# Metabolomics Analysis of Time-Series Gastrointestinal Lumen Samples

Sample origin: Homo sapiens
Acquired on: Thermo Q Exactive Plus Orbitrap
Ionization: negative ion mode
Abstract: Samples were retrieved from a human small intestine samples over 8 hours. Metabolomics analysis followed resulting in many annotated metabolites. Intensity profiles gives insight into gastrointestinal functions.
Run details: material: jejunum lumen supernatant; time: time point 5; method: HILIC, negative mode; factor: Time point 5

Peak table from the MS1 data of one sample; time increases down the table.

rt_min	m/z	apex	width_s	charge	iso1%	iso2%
7.32	256.058	1.9e5	7	-	-	-
7.32	161.008	1.7e5	14	-	-	-
7.32	329.063	1.1e5	4	-	-	-
7.34	282.083	1.4e5	2	1	9	-
7.34	351.129	9.7e4	2	1	14	-
7.35	100.002	1.8e5	3	-	-	-
7.35	208.933	2.4e5	11	-	-	-
7.35	71.012	1.4e5	12	-	-	-
7.35	210.930	1.1e5	11	-	-	-
7.35	98.970	1.1e5	18	-	-	-
7.36	102.955	1.8e5	4	-	-	-
7.36	116.024	1.0e5	2	-	-	-
7.37	115.919	1.6e5	5	-	-	-
7.37	129.018	6.2e5	2	-	-	-
7.37	142.997	5.2e5	2	-	-	-
7.37	116.927	3.8e5	9	-	-	-
7.37	132.866	3.6e5	2	-	-	-
7.37	87.007	2.8e5	2	-	-	-
7.37	75.007	2.4e5	4	-	-	-
7.37	111.007	1.8e5	4	-	-	-
7.37	72.992	1.3e5	16	-	-	-
7.37	190.927	1.1e5	21	-	-	-
7.38	258.074	5.7e5	2	1	8	30
7.38	222.097	2.4e5	2	1	8	-
7.38	102.955	2.1e5	3	-	-	-
7.38	101.023	1.1e5	10	-	-	-
7.40	113.023	2.4e5	2	-	-	-
7.40	131.033	1.4e5	3	-	-	-
7.40	129.018	5.7e5	4	-	-	-
7.40	142.997	5.2e5	4	-	-	-
7.40	99.007	3.8e5	6	-	-	-
7.40	132.866	3.8e5	2	-	-	-
7.40	101.023	2.0e5	1	-	-	-
7.40	85.028	1.8e5	2	-	-	-
7.40	111.007	1.6e5	2	-	-	-
7.40	100.002	1.4e5	2	-	-	-
7.40	329.063	1.3e5	2	1	12	27
7.40	293.087	1.2e5	3	1	13	-
7.41	91.002	7.8e5	6	-	-	-
7.41	353.087	7.1e5	25	-	-	-
7.41	161.044	3.5e5	10	-	-	-
7.41	116.927	3.4e5	5	-	-	-
7.42	329.087	9.3e4	3	-	-	-
7.42	119.033	1.8e5	3	-	-	-
7.43	132.866	3.6e5	7	-	-	-
7.43	143.033	2.4e5	3	-	-	-
7.44	115.919	1.5e5	3	-	-	-
7.45	100.932	3.6e5	2	-	-	-
7.45	85.028	2.3e5	4	-	-	-
7.45	159.028	1.6e5	3	1	3	-
7.45	102.955	1.5e5	9	-	-	-
7.45	339.092	1.4e5	3	-	-	-
7.45	82.953	1.3e5	16	-	-	-
7.45	61.987	3.0e5	30	-	-	-
7.45	100.002	1.3e5	8	-	-	-
7.45	354.090	1.2e5	19	-	-	-
7.46	129.018	5.3e5	5	-	-	-
7.46	85.028	2.7e5	2	-	-	-
7.46	75.007	2.6e5	7	-	-	-
7.46	259.045	1.1e5	5	-	-	-
7.48	294.093	1.1e5	2	-	-	-
7.49	273.037	5.3e5	3	1	8	31
7.49	395.202	1.2e5	3	1	24	-
7.49	215.139	1.0e5	3	-	-	-
7.50	133.049	1.4e5	9	-	-	-
7.51	85.028	6.3e5	2	-	-	-
7.51	133.012	1.1e5	4	1	13	-
7.52	91.002	7.9e5	3	-	-	-
7.52	191.018	7.7e5	25	1	7	-
7.52	189.039	7.5e5	20	-	-	-
7.52	269.087	4.2e5	12	-	-	-
7.52	95.012	2.8e5	3	-	-	-
7.52	99.007	2.5e5	18	-	-	-
7.52	242.051	2.1e5	11	-	-	-
7.52	264.072	1.9e5	14	1	12	-
7.52	205.034	1.6e5	20	-	-	-
7.52	82.953	1.3e5	6	-	-	-
7.52	84.007	1.1e5	17	-	-	-
7.52	100.932	4.8e5	5	-	-	-
7.52	75.007	3.7e5	5	-	-	-
7.52	163.023	1.3e5	33	-	-	-
7.52	154.997	1.1e5	16	-	-	-
7.53	328.106	6.5e5	3	1	14	-
7.53	313.077	5.2e5	2	1	11	-
7.53	133.013	4.9e5	2	1	3	-
7.53	148.042	1.3e5	2	-	-	-
7.53	259.048	1.1e5	2	-	-	-
7.54	201.039	5.4e5	3	1	10	-
7.54	95.012	3.5e5	1	-	-	-
7.55	335.150	3.2e5	3	-	-	-
7.55	160.060	1.6e5	3	-	-	-
7.55	283.066	1.3e5	3	-	-	-
7.56	156.092	4.3e5	3	1	5	-
7.56	125.023	3.3e5	3	-	-	-
7.56	179.045	2.0e5	6	-	-	-
7.57	95.012	4.3e5	2	-	-	-
7.58	415.171	1.4e5	2	-	-	-
7.58	235.108	1.4e5	2	-	-	-
7.59	144.922	2.0e5	14	-	-	-
7.60	115.919	2.0e5	18	-	-	-
